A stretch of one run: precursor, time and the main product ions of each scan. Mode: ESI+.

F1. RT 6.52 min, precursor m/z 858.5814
542.3213 = 999
483.2512 = 293
543.3244 = 230
484.2501 = 133
146.9816 = 110
544.3392 = 93
337.2749 = 85
104.1118 = 81
184.0691 = 81
437.1829 = 70

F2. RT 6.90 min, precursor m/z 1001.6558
522.3541 = 999
184.0729 = 370
544.3359 = 272
523.3651 = 155
184.1061 = 130
525.3254 = 122
480.3132 = 121
545.3443 = 113
522.5272 = 102
885.7810 = 100

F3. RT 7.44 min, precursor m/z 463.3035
463.3061 = 999
127.0339 = 174
184.0696 = 142
186.0894 = 140
412.3069 = 115
294.2489 = 113
139.1045 = 112
199.0922 = 112
337.1612 = 107
134.0704 = 104

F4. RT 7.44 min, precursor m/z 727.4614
184.0743 = 999
727.4611 = 811
204.0960 = 252
138.0585 = 228
341.2991 = 158
338.2697 = 156
507.8377 = 154
149.0576 = 149
333.2460 = 147
405.2359 = 145

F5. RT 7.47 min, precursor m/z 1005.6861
524.3704 = 999
525.3712 = 288
526.2897 = 144
482.3340 = 141
546.3514 = 120
504.3003 = 95
526.3752 = 88
742.1946 = 77
652.3223 = 69
343.3217 = 67

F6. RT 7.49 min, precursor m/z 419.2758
419.2766 = 999
171.0595 = 110
184.0765 = 109
251.1366 = 85
295.1956 = 85
271.2795 = 82
193.1641 = 80
164.0636 = 77
385.7769 = 74
309.1318 = 72

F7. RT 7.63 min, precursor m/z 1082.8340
782.5632 = 999
783.5693 = 408
784.5732 = 210
785.5955 = 111
597.3605 = 64
780.5499 = 61
745.4045 = 58
399.1822 = 56
532.3568 = 54
783.1104 = 54

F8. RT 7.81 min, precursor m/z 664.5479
366.2972 = 999
321.2400 = 635
367.2999 = 276
322.2454 = 165
264.2682 = 145
521.5135 = 78
368.3067 = 64
343.2215 = 61
121.1011 = 57
366.3849 = 57

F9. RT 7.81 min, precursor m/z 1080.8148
782.5661 = 999
783.5680 = 619
784.5687 = 130
785.5799 = 121
343.2259 = 65
577.5113 = 59
379.2153 = 55
617.6183 = 54
308.1019 = 50
776.7037 = 47

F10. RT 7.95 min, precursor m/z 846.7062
184.0736 = 999
662.6168 = 360
661.6127 = 310
684.6571 = 177
666.6380 = 175
185.0763 = 145
264.2707 = 130
282.2808 = 121
186.0812 = 107
667.6490 = 107

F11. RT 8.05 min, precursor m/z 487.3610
487.3611 = 999
184.0708 = 235
226.2528 = 149
176.9883 = 121
399.1656 = 112
199.1284 = 107
132.1045 = 105
124.1075 = 104
277.1882 = 104
156.0717 = 102

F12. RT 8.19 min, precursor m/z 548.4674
548.4650 = 999
270.2816 = 488
219.1724 = 464
184.0718 = 376
271.2829 = 312
264.2662 = 142
545.3392 = 132
508.5172 = 130
159.0707 = 128
242.9909 = 128

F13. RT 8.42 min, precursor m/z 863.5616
603.5316 = 999
184.0722 = 596
605.5425 = 527
601.5161 = 370
604.5333 = 368
602.5135 = 286
606.5480 = 259
263.2400 = 235
675.6331 = 217
560.5334 = 199

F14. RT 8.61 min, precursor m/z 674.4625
184.0718 = 999
267.1228 = 978
323.1874 = 881
527.3023 = 643
471.2401 = 535
415.1786 = 503
545.3125 = 395
528.3020 = 383
268.1252 = 349
324.1882 = 315

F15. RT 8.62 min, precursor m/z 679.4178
184.0727 = 999
679.4167 = 871
185.0796 = 83
267.1210 = 64
524.3765 = 61
677.4160 = 60
219.1700 = 48
526.3099 = 48
379.2418 = 48
184.8594 = 46

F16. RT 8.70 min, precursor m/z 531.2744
119.0848 = 999
264.2691 = 208
133.0625 = 139
109.0694 = 100
135.0781 = 100
200.1441 = 97
484.7191 = 90
101.0632 = 88
184.0742 = 88
374.2265 = 88

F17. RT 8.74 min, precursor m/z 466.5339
466.5349 = 999
184.0707 = 194
209.1892 = 92
179.1340 = 89
423.3372 = 86
149.0935 = 82
264.2728 = 80
93.0741 = 78
158.0820 = 78
199.1438 = 78

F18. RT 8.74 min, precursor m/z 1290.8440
760.5827 = 999
761.5841 = 802
184.0728 = 204
756.5483 = 193
762.5895 = 145
703.5743 = 137
757.5645 = 116
704.5778 = 83
758.5642 = 67
184.0196 = 65

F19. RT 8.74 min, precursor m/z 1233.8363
703.5717 = 999
184.0734 = 785
704.5743 = 442
705.5833 = 109
783.5679 = 96
701.6382 = 72
603.2421 = 71
189.2060 = 65
104.1031 = 56
520.5020 = 56

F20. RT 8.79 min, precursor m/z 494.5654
494.5673 = 999
478.5368 = 125
140.0836 = 120
116.0704 = 114
492.3676 = 109
492.5689 = 109
167.1433 = 107
226.2577 = 105
121.0637 = 102
118.0836 = 99

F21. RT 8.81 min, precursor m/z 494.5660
494.5654 = 999
184.0740 = 201
242.2824 = 168
226.2538 = 149
240.2354 = 132
215.0549 = 127
383.1151 = 121
185.0784 = 108
180.0506 = 104
201.0900 = 104

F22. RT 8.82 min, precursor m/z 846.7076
184.0733 = 999
282.2808 = 175
185.0749 = 134
661.6117 = 122
667.6420 = 107
666.6375 = 103
760.5802 = 97
560.4962 = 76
662.6224 = 76
86.0953 = 63

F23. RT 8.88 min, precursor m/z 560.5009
560.5007 = 999
184.0709 = 133
270.2780 = 91
298.3027 = 90
494.4914 = 76
224.1684 = 68
414.0638 = 67
275.2350 = 64
324.2639 = 62
470.4010 = 62

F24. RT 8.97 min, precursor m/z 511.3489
508.5398 = 999
509.5583 = 524
227.1731 = 428
508.5824 = 369
226.2183 = 323
493.4447 = 219
101.0691 = 212
244.1765 = 205
202.1248 = 195
210.9844 = 181

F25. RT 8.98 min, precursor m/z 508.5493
508.5465 = 999
282.3198 = 233
254.2822 = 217
492.5558 = 187
226.2209 = 160
468.3256 = 141
155.0097 = 139
419.3106 = 139
158.0722 = 137
393.2899 = 130

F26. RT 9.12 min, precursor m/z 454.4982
454.4989 = 999
413.3352 = 284
226.2530 = 268
451.4243 = 194
148.1414 = 174
254.2427 = 159
121.1009 = 157
345.2836 = 151
254.2819 = 149
303.2708 = 149

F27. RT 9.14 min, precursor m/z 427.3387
427.3365 = 999
326.3060 = 721
324.3248 = 710
327.3120 = 403
325.3283 = 240
177.0331 = 228
109.0983 = 213
135.1217 = 207
107.0844 = 196
287.3064 = 196

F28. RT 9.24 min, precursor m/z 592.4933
219.1740 = 999
592.4948 = 376
298.3077 = 226
305.2084 = 192
536.4248 = 174
346.2004 = 158
121.0682 = 156
320.1040 = 140
575.5399 = 138
590.5774 = 136

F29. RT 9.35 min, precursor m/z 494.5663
494.5664 = 999
184.0726 = 119
177.1259 = 104
255.2868 = 103
268.2999 = 101
132.0992 = 98
159.1162 = 95
95.1046 = 91
479.5336 = 88
129.0793 = 84

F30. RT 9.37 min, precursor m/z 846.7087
184.0732 = 999
684.6458 = 153
666.6387 = 120
685.6458 = 111
644.6338 = 101
844.6983 = 93
661.6216 = 73
185.0779 = 68
843.7030 = 65
357.3518 = 59

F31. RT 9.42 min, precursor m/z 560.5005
560.5004 = 999
184.0726 = 90
328.1847 = 74
517.3314 = 74
347.2943 = 70
557.5795 = 70
105.0729 = 67
203.0254 = 66
193.1266 = 65
258.2840 = 60

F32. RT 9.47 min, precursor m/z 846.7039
184.0729 = 999
666.6480 = 110
264.2684 = 109
684.6526 = 92
185.0743 = 64
661.6098 = 62
282.2762 = 62
760.5831 = 55
482.5268 = 51
522.6145 = 50

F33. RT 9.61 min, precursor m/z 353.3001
184.0743 = 999
264.2685 = 508
86.0938 = 263
265.2732 = 190
256.2665 = 169
184.1031 = 157
124.9985 = 141
109.1095 = 103
113.0641 = 92
89.0454 = 89

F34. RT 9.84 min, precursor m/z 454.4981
454.4991 = 999
436.4845 = 261
254.2843 = 159
258.2802 = 153
437.4900 = 124
226.2553 = 100
184.0712 = 99
172.0986 = 91
207.2220 = 90
86.1083 = 86

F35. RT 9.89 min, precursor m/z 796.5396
184.0726 = 999
653.5542 = 151
737.4573 = 144
796.5472 = 139
654.5533 = 133
162.9574 = 103
620.6022 = 100
185.0744 = 89
86.0933 = 84
602.5861 = 84

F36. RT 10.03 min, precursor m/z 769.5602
184.0732 = 999
625.5181 = 354
758.5692 = 273
766.5308 = 269
626.5217 = 238
627.5293 = 230
759.5699 = 189
760.5837 = 171
185.0744 = 94
756.5561 = 88

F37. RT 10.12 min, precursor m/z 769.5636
184.0738 = 999
625.5165 = 541
758.5727 = 403
760.5853 = 321
626.5211 = 249
627.5395 = 224
721.4747 = 149
629.5472 = 146
759.5760 = 133
761.5886 = 126

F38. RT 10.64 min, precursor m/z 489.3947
487.3623 = 999
487.4471 = 990
270.2464 = 981
219.1717 = 899
487.4090 = 836
396.3929 = 672
187.1206 = 645
271.1917 = 600
243.2243 = 572
125.0151 = 554

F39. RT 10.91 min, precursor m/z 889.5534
889.5560 = 999
887.6623 = 205
887.6269 = 170
286.0451 = 147
615.5162 = 127
887.5789 = 125
353.2676 = 120
278.2256 = 109
169.1672 = 100
184.0772 = 100

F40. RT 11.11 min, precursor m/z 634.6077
264.2670 = 999
632.6123 = 511
282.2780 = 363
265.2697 = 225
252.2669 = 193
351.2455 = 172
596.5238 = 154
618.6008 = 138
250.2574 = 132
591.4950 = 132

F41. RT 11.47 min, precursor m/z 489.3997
149.1351 = 999
487.3518 = 824
486.4983 = 613
209.1175 = 569
487.4049 = 510
120.0771 = 496
97.0784 = 481
107.0813 = 467
144.0856 = 460
199.0934 = 460

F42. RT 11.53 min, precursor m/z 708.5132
607.3926 = 999
551.3333 = 816
663.4539 = 644
608.3954 = 374
495.2718 = 334
664.4556 = 273
184.0737 = 232
552.3351 = 206
665.4576 = 206
439.1960 = 136

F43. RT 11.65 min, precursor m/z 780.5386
184.0741 = 999
663.4563 = 798
607.3910 = 702
551.3294 = 493
664.4620 = 369
146.9809 = 273
495.2699 = 194
780.5491 = 190
608.3969 = 171
609.3891 = 160

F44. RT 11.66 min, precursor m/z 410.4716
410.4728 = 999
184.0762 = 316
130.1024 = 132
107.0734 = 129
224.1128 = 129
243.2897 = 123
350.2543 = 121
292.3023 = 120
368.1915 = 120
142.0911 = 118

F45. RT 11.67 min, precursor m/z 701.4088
701.4063 = 999
184.0735 = 318
340.2972 = 221
605.5493 = 200
606.5510 = 180
302.2992 = 162
339.2842 = 149
181.0952 = 145
237.1889 = 134
561.5226 = 129

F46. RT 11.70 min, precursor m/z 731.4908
686.4388 = 999
687.4421 = 736
184.0732 = 584
688.4426 = 200
685.4297 = 137
663.4528 = 125
591.5331 = 108
185.0782 = 94
589.5245 = 73
592.5334 = 60

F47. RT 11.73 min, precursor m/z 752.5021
663.4507 = 999
607.3884 = 978
184.0694 = 769
551.3306 = 662
495.2656 = 246
552.3348 = 241
86.0952 = 216
89.1066 = 216
607.5586 = 206
664.4537 = 202

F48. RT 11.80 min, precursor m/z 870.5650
207.1245 = 999
209.1089 = 192
663.4570 = 165
208.1088 = 162
213.1171 = 132
208.1315 = 129
150.0643 = 113
166.1246 = 106
328.2208 = 103
167.1049 = 98

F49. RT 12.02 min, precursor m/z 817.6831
184.0739 = 999
104.1085 = 107
185.0790 = 99
675.6331 = 87
154.1033 = 72
153.0989 = 71
86.0974 = 69
550.3482 = 68
815.6341 = 63
158.1577 = 60

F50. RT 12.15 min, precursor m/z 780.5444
184.0735 = 999
146.9826 = 526
663.4542 = 424
597.4846 = 314
723.4937 = 267
721.4751 = 265
664.4576 = 227
639.5675 = 209
719.4648 = 202
780.5544 = 197

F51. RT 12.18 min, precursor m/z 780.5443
184.0731 = 999
780.5503 = 328
607.3897 = 212
118.0921 = 151
595.4759 = 151
599.5010 = 150
146.9824 = 143
721.4814 = 129
664.4664 = 125
778.5399 = 112

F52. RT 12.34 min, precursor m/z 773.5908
184.0738 = 999
628.5411 = 323
629.5475 = 210
630.5481 = 134
342.3094 = 127
109.1014 = 91
185.0767 = 87
633.5883 = 78
631.5591 = 60
119.0840 = 57

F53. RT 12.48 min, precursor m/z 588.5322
588.5277 = 999
586.5297 = 295
585.5424 = 210
121.0637 = 202
264.2738 = 184
209.1030 = 179
109.1003 = 166
315.2395 = 166
140.0742 = 163
191.1139 = 160

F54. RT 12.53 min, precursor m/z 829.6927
264.2681 = 999
184.0721 = 924
630.6158 = 797
648.6288 = 661
282.2786 = 540
773.5137 = 477
632.6309 = 463
649.5181 = 417
810.6860 = 398
618.6187 = 363

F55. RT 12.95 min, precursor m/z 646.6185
264.2668 = 999
646.6241 = 296
262.2553 = 216
282.2745 = 188
644.5933 = 177
644.5413 = 148
148.1264 = 126
252.2628 = 124
193.1302 = 116
139.1155 = 110

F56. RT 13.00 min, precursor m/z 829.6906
184.0716 = 999
769.4730 = 466
645.4865 = 440
264.2658 = 385
649.5093 = 311
631.6174 = 308
630.6129 = 297
770.4893 = 215
282.2791 = 211
773.5082 = 195

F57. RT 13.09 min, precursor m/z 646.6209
264.2700 = 999
646.6296 = 461
262.2538 = 326
252.2723 = 315
644.5994 = 271
124.0870 = 237
282.2885 = 229
262.2930 = 174
643.5257 = 167
191.1225 = 161

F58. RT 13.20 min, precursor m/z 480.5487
480.5494 = 999
254.2915 = 211
124.0883 = 172
258.2754 = 142
139.0223 = 139
388.1349 = 112
284.0343 = 105
279.2108 = 97
255.2866 = 90
423.3459 = 88

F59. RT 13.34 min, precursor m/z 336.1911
213.1127 = 999
296.1507 = 478
295.1563 = 277
237.1082 = 212
233.1163 = 189
172.0839 = 169
96.0686 = 164
180.9078 = 164
155.0602 = 159
172.9157 = 155

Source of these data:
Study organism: Homo sapiens
Instrument: maXis
Material: fermented food
Food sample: FF13
Dataset: CF Sputum vs. Food
